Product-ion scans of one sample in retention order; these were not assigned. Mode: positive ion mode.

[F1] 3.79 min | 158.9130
main peaks (> 15 %): 76.9351, 80.9422, 105.0391, 115.0535, 117.9590, 119.0842, 129.0044, 131.0848, 142.0707, 156.0382.

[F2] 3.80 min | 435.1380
main peaks (> 15 %): 170.0017, 310.1645, 311.1659, 312.1723, 332.0029, 334.0177, 393.2996, 394.3037, 397.2953. other peaks (≤ 15 %): 285.1679.

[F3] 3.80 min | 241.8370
main peaks (> 15 %): 128.9530, 168.0248, 183.9344, 199.9286, 200.0537, 201.0462, 202.9869, 204.0065, 205.1239, 227.0690.

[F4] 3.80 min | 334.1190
main peaks (> 15 %): 172.8600, 190.8699, 235.9389, 251.0731, 253.0952, 263.2360, 274.9707, 275.9695, 276.9680, 277.9702.

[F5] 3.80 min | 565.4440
main peaks (> 15 %): 131.0489, 147.1193, 224.1156, 281.1916, 282.1965, 284.9111, 310.7816, 442.8093, 524.3120, 524.3331.

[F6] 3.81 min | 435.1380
main peaks (> 15 %): 170.0005, 310.1561, 311.1697, 334.0234, 393.2959, 394.3069, 397.2957. other peaks (≤ 15 %): 141.9718, 311.1521, 396.0296.

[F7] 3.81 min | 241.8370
main peaks (> 15 %): 142.9058, 159.0147, 159.0286, 160.9140, 165.9311, 170.0286, 177.0344, 183.9271, 200.2003, 201.0551.

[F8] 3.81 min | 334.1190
main peaks (> 15 %): 128.8726, 172.8618, 212.0389, 220.9795, 235.9437, 251.0755, 252.8983, 253.0905, 253.8447, 276.9659.

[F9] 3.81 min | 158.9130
main peaks (> 15 %): 76.9367, 103.0528, 116.9768, 118.0333, 119.0586, 120.0766, 126.0470, 133.1067, 144.0573, 157.0895.

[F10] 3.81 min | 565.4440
main peaks (> 15 %): 263.1774, 281.1833, 281.1980, 282.2070, 333.7979, 356.7420, 367.0800, 406.9522, 441.8012, 527.1052.

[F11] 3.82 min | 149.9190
main peaks (> 15 %): 88.0023, 88.0077, 89.0047, 92.0055, 98.9569, 111.0441, 111.9744, 115.9587, 117.0316, 134.0654.

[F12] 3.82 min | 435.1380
main peaks (> 15 %): 310.1587, 311.1671, 331.9982, 334.0247, 393.2995, 394.3015, 396.2693, 397.2933. other peaks (≤ 15 %): 254.0991, 396.0214.

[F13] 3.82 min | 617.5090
main peaks (> 15 %): 617.5140. other peaks (≤ 15 %): 339.2811, 343.7644, 399.3607, 461.0846, 525.4637, 543.4745, 545.5003, 572.2597, 599.4937.

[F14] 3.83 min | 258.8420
main peaks (> 15 %): 132.9401, 132.9916, 133.0033, 137.9644, 171.8556, 176.9344, 186.0384, 219.0555, 219.9870, 220.0589.

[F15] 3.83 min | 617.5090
main peaks (> 15 %): 599.5012, 617.5164. other peaks (≤ 15 %): 243.2189, 293.0712, 334.1548, 418.8466, 452.3143, 460.7222, 525.4716, 602.4652.

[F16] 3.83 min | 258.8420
main peaks (> 15 %): 133.0018, 137.9659, 159.0197, 171.8564, 176.8740, 176.9310, 179.9909, 217.9567, 218.9616, 219.0642.

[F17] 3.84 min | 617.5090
main peaks (> 15 %): 617.5179. other peaks (≤ 15 %): 133.0803, 247.2401, 298.1299, 339.2885, 360.3155, 411.0431, 471.5474, 473.7722, 575.2115.

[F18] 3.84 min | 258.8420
main peaks (> 15 %): 132.9406, 133.0027, 159.1179, 168.0306, 176.9303, 214.2125, 217.9488, 219.0600, 220.1621, 221.1698.

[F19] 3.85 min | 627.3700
main peaks (> 15 %): 161.9738, 266.9930, 355.0706, 406.0996, 444.0989, 481.5768, 484.0541, 532.2211, 571.0748, 589.4835.

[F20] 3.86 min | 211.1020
main peaks (> 15 %): 90.9052, 96.9623, 113.9636, 128.9504, 131.9286. other peaks (≤ 15 %): 97.9650, 128.9589, 173.0163, 182.1100, 192.0999.

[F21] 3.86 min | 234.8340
main peaks (> 15 %): 195.0875, 195.9323. other peaks (≤ 15 %): 107.9676, 113.9363, 138.0649, 151.9268, 194.9512, 196.0945, 196.9220, 218.9291.

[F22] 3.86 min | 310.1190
main peaks (> 15 %): 135.1201, 137.9682, 141.8747, 181.0867, 184.8634, 213.8675, 229.8596, 230.8632, 269.0337, 270.2764.

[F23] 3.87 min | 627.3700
main peaks (> 15 %): 73.0291, 138.0309, 237.1230, 341.0247, 445.2275, 478.8488, 519.5358, 522.5954, 541.8489, 577.7051.

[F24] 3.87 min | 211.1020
main peaks (> 15 %): 90.9030, 96.9628, 128.9523, 131.9301, 184.0855. other peaks (≤ 15 %): 131.9730, 155.9754, 172.9900, 193.0419, 195.1024.

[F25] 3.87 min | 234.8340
main peaks (> 15 %): 195.0893, 195.9344. other peaks (≤ 15 %): 113.9392, 138.0648, 151.9244, 155.9783, 194.9536, 195.9101, 196.0797, 196.0894.

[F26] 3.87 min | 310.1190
main peaks (> 15 %): 184.8613, 213.8648, 225.8772, 227.8637, 229.8584, 230.8695, 231.1785, 267.9055, 270.2806, 271.9333.

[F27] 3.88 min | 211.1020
main peaks (> 15 %): 90.9046, 96.9609, 113.9654, 113.9748, 128.9515, 129.9535, 131.9312, 155.9733. other peaks (≤ 15 %): 129.9352, 194.0840.

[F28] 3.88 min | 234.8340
main peaks (> 15 %): 195.0870. other peaks (≤ 15 %): 92.9680, 113.9403, 138.0676, 193.9281, 194.9560, 195.9101, 195.9313, 196.0914, 197.9276.

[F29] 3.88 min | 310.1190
main peaks (> 15 %): 137.9675, 184.8624, 185.8657, 185.8911, 213.8647, 224.9782, 229.0288, 229.8603, 230.8548, 270.2840.

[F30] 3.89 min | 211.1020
main peaks (> 15 %): 90.9041, 96.9620, 128.9510, 129.9392, 131.9299. other peaks (≤ 15 %): 115.9707, 132.9313, 149.9528, 162.0744, 169.9772.

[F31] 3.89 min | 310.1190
main peaks (> 15 %): 156.8889, 182.8694, 184.8879, 185.8977, 213.8611, 229.8632, 230.8610, 230.8822, 269.0850, 270.2812.

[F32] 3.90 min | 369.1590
main peaks (> 15 %): 239.9023, 242.7973, 244.7918, 245.7914, 262.8010, 309.9886, 329.8068, 355.0706. other peaks (≤ 15 %): 86.9508, 217.0281.

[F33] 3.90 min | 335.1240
main peaks (> 15 %): 172.8615, 176.9240, 234.9326, 235.9390, 249.0086, 253.0857, 274.9581, 276.9718. other peaks (≤ 15 %): 164.9864, 235.8797.

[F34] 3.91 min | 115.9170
main peaks (> 15 %): 59.0708, 77.0366.

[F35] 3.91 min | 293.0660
main peaks (> 15 %): 149.0448, 168.8883, 172.8630, 211.8945, 213.8816, 213.8906, 227.1004, 251.2368, 252.0675, 256.2680.

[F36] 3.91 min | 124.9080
main peaks (> 15 %): 80.0518, 83.0590.

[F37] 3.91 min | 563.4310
main peaks (> 15 %): 89.0593, 279.1689, 281.1896, 282.1850, 285.1055, 350.9752, 367.0739, 395.0688, 480.1829, 549.1708.

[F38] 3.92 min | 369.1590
main peaks (> 15 %): 239.9089, 242.7950, 244.7922, 266.9979, 329.8029, 332.1431, 332.1715, 355.0596, 355.0798. other peaks (≤ 15 %): 288.7877.

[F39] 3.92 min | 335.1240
main peaks (> 15 %): 172.8662, 212.0464, 235.9288, 252.8292, 253.0925, 253.9512, 276.9674, 276.9806, 277.9662, 294.0866.

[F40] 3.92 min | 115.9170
main peaks (> 15 %): 77.0416, 90.0349, 98.9701.

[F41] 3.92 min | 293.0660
main peaks (> 15 %): 113.9664, 124.9935, 172.8651, 203.0215, 213.8882, 214.0272, 217.0288, 226.1783, 251.0469, 251.1605.

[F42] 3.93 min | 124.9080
main peaks (> 15 %): 85.0530, 97.0724, 101.0366, 102.0451.

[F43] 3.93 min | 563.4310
main peaks (> 15 %): 131.0543, 257.0315, 279.1745, 281.1913, 285.0981, 342.3401, 353.0970, 393.1273, 442.7968, 503.1515.

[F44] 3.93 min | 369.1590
main peaks (> 15 %): 239.8970, 239.9101, 242.7984, 244.7823, 244.7964, 245.7951, 266.9932, 267.0073, 329.8105, 355.0734.

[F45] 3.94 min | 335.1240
main peaks (> 15 %): 166.8684, 172.8579, 249.9860, 252.8299, 253.0825, 253.0940, 254.8220, 255.8410, 276.9658, 277.9672.

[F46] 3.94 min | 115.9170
main peaks (> 15 %): 88.7978, 91.0529.

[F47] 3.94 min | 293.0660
main peaks (> 15 %): 152.9305, 161.9135, 169.8560, 172.8648, 191.8691, 199.0309, 205.9099, 213.8889, 224.0278, 275.2571.

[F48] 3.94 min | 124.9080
main peaks (> 15 %): 80.0513.

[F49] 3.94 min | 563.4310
main peaks (> 15 %): 131.0479, 132.0574, 281.1924, 285.1012, 285.1107, 392.7804, 441.8011, 457.7208, 461.9057, 563.4277.

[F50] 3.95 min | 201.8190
main peaks (> 15 %): 98.9582, 102.9601, 120.9698, 121.9694, 122.9752, 132.9792, 133.0822, 147.1101, 161.9977, 164.0060.

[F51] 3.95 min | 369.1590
main peaks (> 15 %): 239.9086, 244.7928, 266.9969, 288.7750, 355.0713. other peaks (≤ 15 %): 226.8630, 245.7889, 267.0094, 281.0482, 329.8078.

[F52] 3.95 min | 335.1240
main peaks (> 15 %): 172.8616, 235.9393, 247.9558, 248.9755, 252.0179, 253.0953, 253.8658, 254.0898, 276.9683, 278.0791.

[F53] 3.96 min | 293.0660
main peaks (> 15 %): 91.0548, 113.9663, 167.8610, 172.8615, 190.8733, 213.8875, 213.9001, 217.8637, 251.0440, 253.0933.

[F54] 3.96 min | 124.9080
main peaks (> 15 %): 83.0609, 85.0518.

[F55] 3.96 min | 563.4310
main peaks (> 15 %): 143.0804, 281.1928, 285.0967, 327.1609, 394.9250, 412.0645, 416.1529, 425.1206, 439.8685, 495.7365.

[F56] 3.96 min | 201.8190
main peaks (> 15 %): 98.9546, 120.9676, 121.9723, 122.9732, 141.9551, 154.9596, 159.0660, 161.9980, 164.0035, 172.0372.

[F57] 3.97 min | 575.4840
main peaks (> 15 %): 95.0857, 209.7553, 314.7934, 355.9003, 396.9281, 413.7408, 434.0576, 443.0324, 456.1220, 575.4785.

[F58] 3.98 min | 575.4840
main peaks (> 15 %): 241.1811, 326.9686, 341.0288, 379.2126, 399.7658, 419.8680, 446.1270, 466.9965, 491.0107, 515.1321.

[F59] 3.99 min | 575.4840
main peaks (> 15 %): 58.0740, 289.0543, 391.1593, 405.7164, 417.2581, 439.0807, 451.0826, 463.2461, 467.8717, 494.1176.

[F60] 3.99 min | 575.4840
main peaks (> 15 %): 288.1272, 340.3984, 365.7893, 395.9563, 414.2707, 440.9220, 444.7815, 515.0674, 566.0059, 573.2970.

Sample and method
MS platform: Xevo TQ MS
Sample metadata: run type: blank
Title: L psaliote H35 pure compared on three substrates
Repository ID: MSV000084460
